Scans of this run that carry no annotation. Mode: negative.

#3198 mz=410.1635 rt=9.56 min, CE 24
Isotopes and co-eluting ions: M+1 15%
61.9871 39
84.9670 19
106.9278 21
229.9854 37
325.1839 100
325.7415 24
391.2352 23

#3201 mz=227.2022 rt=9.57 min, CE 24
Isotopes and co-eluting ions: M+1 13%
50.9848 2
59.9452 3
61.9869 7
63.0227 2
92.0760 6
140.0957 3
225.1859 4
227.2016 100

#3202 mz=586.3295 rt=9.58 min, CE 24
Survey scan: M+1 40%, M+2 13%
61.9870 100
207.0450 10
255.2344 22
294.3200 10

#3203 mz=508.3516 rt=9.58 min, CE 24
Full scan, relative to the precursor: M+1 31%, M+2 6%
55.9225 12
59.0124 44
61.9871 100
92.0754 17
146.9654 14
222.7477 15
277.1498 17

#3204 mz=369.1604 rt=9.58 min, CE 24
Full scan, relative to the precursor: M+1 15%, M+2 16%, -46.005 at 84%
50.4010 48
51.4690 47
60.5631 48
68.2339 54
68.4549 51
69.3606 52
69.3842 53
75.1425 50
85.6644 57
124.4753 61
183.2536 64
203.3879 55
267.5027 67
311.1698 100

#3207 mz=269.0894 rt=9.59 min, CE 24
59.0124 100
222.0346 22
267.2330 31

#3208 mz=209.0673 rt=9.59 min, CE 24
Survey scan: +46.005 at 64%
61.9869 43
76.9686 38
127.0002 18
191.0568 27
199.0040 19
209.0671 100

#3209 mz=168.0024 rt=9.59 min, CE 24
61.9870 62
68.9945 13
81.0601 11
83.0238 100
83.9159 11
132.8674 22
151.1697 10

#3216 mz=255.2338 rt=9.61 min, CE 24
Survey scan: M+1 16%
253.2181 1
255.2334 100

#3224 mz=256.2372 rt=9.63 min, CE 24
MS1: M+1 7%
254.2211 3
256.2368 100

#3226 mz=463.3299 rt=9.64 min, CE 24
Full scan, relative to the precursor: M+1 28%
58.9541 10
58.9897 10
59.0126 100
61.9870 63
63.9227 13
73.0368 12
255.0122 14
318.2767 16
386.0995 14
430.2610 21

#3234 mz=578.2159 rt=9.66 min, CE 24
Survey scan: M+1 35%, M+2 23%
61.9871 100
64.9745 12
68.9170 12
92.0753 16
94.0427 18
153.8542 15
172.9011 18
210.1891 16
223.7460 14
541.3445 18

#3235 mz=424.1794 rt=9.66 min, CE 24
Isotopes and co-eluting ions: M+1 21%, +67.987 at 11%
61.9870 52
92.0727 28
92.0778 24
93.0695 21
104.9727 23
321.0318 26
339.2001 100
340.2039 33

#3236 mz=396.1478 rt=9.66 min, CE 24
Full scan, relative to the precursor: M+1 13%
57.8917 15
61.9870 61
66.9138 14
69.0942 12
232.1321 17
274.7502 17
308.9405 17
311.1694 100
312.1721 32
326.1862 18
338.0405 14
339.1993 19

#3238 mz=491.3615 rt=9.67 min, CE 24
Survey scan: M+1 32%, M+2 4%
51.7330 68
52.5447 78
55.2367 86
56.6590 75
58.3702 74
61.2438 77
61.9870 90
63.4082 76
84.7254 79
86.1693 100
119.3635 83
139.4216 82
166.5686 87
170.2752 98

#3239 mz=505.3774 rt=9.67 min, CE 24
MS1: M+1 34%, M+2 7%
59.0125 100
70.5560 5
75.3119 6
84.2531 6
180.3417 7
239.0488 6

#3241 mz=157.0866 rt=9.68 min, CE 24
57.9742 5
59.0124 6
89.0233 6
98.9380 6
100.9325 24
113.0962 5
113.9251 16
115.9197 100
157.0868 14

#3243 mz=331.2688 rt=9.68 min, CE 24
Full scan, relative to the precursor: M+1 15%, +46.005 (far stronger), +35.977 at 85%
53.9457 12
136.8397 18
224.1357 15
299.7745 19
331.2671 100

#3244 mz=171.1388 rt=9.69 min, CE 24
59.0126 12
61.9870 21
89.0231 16
125.8913 29
127.1114 22
134.8645 11
154.9461 11
171.1385 100

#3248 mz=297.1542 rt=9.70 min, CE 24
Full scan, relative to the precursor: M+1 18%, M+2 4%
61.9870 2
132.0053 2
297.1537 100

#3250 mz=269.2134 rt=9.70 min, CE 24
59.0125 63
61.9870 10
123.0611 12
201.0239 13
267.2345 28
269.2137 100

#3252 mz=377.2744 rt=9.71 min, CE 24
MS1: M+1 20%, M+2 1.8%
80.0150 41
92.0733 100
152.0407 45
222.0101 56

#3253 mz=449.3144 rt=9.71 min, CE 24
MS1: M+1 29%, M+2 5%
61.9869 100
64.0840 64
66.0670 66
141.1186 72
144.0805 69
334.4150 99

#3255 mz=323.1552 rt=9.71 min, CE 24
61.9871 36
111.0534 26
236.8660 30
255.2340 67
323.1567 100

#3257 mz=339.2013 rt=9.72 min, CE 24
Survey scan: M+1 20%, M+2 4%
61.9869 3
68.9073 1
250.0385 1
255.2350 2
323.0375 1
339.2008 100

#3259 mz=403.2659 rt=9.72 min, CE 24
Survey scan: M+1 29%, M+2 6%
92.0755 6
269.0352 8
403.2646 100

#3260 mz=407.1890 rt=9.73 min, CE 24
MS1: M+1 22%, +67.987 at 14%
61.9871 30
177.1262 33
325.1848 89
339.2022 100

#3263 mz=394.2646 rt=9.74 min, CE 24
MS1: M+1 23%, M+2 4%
59.0125 100
61.9871 36
311.1699 24
325.1865 34

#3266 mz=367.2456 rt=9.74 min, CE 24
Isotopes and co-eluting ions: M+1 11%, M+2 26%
56.9286 70
62.8900 76
92.0737 93
103.0861 82
215.2354 85
356.1818 100

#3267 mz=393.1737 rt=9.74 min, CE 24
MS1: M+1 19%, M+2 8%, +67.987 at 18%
59.0125 100
61.9870 10
325.1852 6

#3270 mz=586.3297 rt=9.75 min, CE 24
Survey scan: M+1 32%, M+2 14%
61.9870 100
105.0135 10
166.0882 9
168.0526 10
255.2328 21
293.6897 10
299.3346 8
406.6933 11
461.1379 12

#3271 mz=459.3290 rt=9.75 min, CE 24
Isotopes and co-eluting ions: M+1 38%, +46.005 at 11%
60.0250 10
129.9752 11
137.9162 11
314.3011 14
419.7028 14
449.8072 14
459.3283 100

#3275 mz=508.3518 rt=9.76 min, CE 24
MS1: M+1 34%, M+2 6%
59.0124 37
61.9870 100
117.1175 12
161.3232 11
205.5633 15

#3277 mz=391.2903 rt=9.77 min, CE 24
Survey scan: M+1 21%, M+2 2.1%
59.0125 100

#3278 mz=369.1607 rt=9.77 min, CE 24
58.8941 30
60.8935 30
83.0489 100
92.0728 48
92.0772 44
96.9915 39
113.0231 39
311.1692 64

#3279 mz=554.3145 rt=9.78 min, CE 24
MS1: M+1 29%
57.5504 7
61.9871 100
74.1593 6
83.1356 5
89.0299 6
158.2746 7
497.1714 8

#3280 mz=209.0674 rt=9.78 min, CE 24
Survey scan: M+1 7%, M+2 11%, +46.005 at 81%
61.9870 57
64.9338 23
67.8916 23
119.9621 31
127.0004 35
141.0141 28
160.9491 28
165.1750 27
191.0558 34
207.0115 31
209.0670 100

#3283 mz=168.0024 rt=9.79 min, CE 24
61.9870 78
79.9084 9
83.0239 100
108.0184 9
125.0972 13

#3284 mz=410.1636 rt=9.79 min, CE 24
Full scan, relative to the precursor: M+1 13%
51.0339 14
53.9544 14
61.9869 30
142.1271 17
180.9211 20
325.1841 100

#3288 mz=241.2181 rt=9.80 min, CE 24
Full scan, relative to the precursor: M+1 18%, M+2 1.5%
61.9869 13
105.1159 3
214.2617 3
241.2179 100

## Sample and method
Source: Homo sapiens
Mass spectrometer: Thermo Q Exactive Orbitrap
Preparation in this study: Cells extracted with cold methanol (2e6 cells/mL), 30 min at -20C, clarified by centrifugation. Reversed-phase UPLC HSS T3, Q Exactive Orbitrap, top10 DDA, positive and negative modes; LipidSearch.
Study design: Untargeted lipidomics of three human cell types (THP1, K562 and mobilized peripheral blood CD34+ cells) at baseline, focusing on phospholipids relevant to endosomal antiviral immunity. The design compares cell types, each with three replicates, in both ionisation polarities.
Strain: K562
Material: cultured cells
Genotype: IFITM3 overexpression
Sample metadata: group: K562 Oe-IFITM3
Project: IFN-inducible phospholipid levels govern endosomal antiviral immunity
